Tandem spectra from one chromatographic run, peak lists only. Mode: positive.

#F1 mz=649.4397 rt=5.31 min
# over 50%
336.253
# 15 to 50%
337.253
# up to 15%
164.106, 165.116, 166.114, 180.099, 194.116, 318.240, 319.242, 334.224

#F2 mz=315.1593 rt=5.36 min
# over 50%
313.237
# 15 to 50%
313.182
# up to 15%
106.087, 141.124, 235.130, 241.083, 257.049, 276.909, 279.236, 309.702

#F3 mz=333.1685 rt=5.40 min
# over 50%
206.117
# 15 to 50%
165.113
# up to 15%
166.122, 194.120, 205.109, 214.921, 220.132, 272.907, 273.121, 318.240

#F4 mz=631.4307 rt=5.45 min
# over 50%
318.243
# 15 to 50%
206.116, 319.241, 336.249
# up to 15%
143.087, 179.110, 220.103, 320.248, 384.210, 527.730

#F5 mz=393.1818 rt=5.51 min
# over 50%
347.184, 359.221
# 15 to 50%
205.083, 223.130, 234.162, 235.130, 249.145, 329.172, 360.221, 391.247

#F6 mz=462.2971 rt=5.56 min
# over 50%
133.104, 178.136, 179.137, 295.144, 333.238, 353.343, 378.705, 381.849, 420.195, 432.067

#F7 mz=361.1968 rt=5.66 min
# over 50%
359.220
# 15 to 50%
158.964, 197.084, 265.086, 277.176, 291.191, 299.916, 301.083, 302.947, 345.256

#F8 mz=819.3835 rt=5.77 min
# over 50%
421.235
# 15 to 50%
422.236
# up to 15%
146.989, 173.914, 185.032, 321.140, 322.148, 384.737, 540.287, 662.785

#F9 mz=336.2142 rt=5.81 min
# over 50%
206.117
# 15 to 50%
207.120
# up to 15%
107.050, 149.130, 164.110, 165.113, 177.118, 276.007, 301.220, 318.238

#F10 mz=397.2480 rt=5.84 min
# over 50%
317.209
# 15 to 50%
113.026, 199.073, 233.151, 254.189, 269.180, 299.159, 318.213, 323.223
# up to 15%
179.066

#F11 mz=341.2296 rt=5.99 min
# over 50%
339.189, 339.249
# 15 to 50%
161.099, 163.078, 173.132, 206.053, 277.222, 287.095, 323.251, 339.145

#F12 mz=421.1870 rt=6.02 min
# over 50%
149.025, 247.125, 319.200, 320.032, 321.242, 373.215, 419.171, 419.240
# 15 to 50%
135.079, 381.270

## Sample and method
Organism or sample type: Cyanobacteria
Mass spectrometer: maXis
Preparation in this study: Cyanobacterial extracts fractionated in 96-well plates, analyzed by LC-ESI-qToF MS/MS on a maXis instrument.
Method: LC-ESI-qToF MS/MS, maXis
Study: Cyanobacteria
Repository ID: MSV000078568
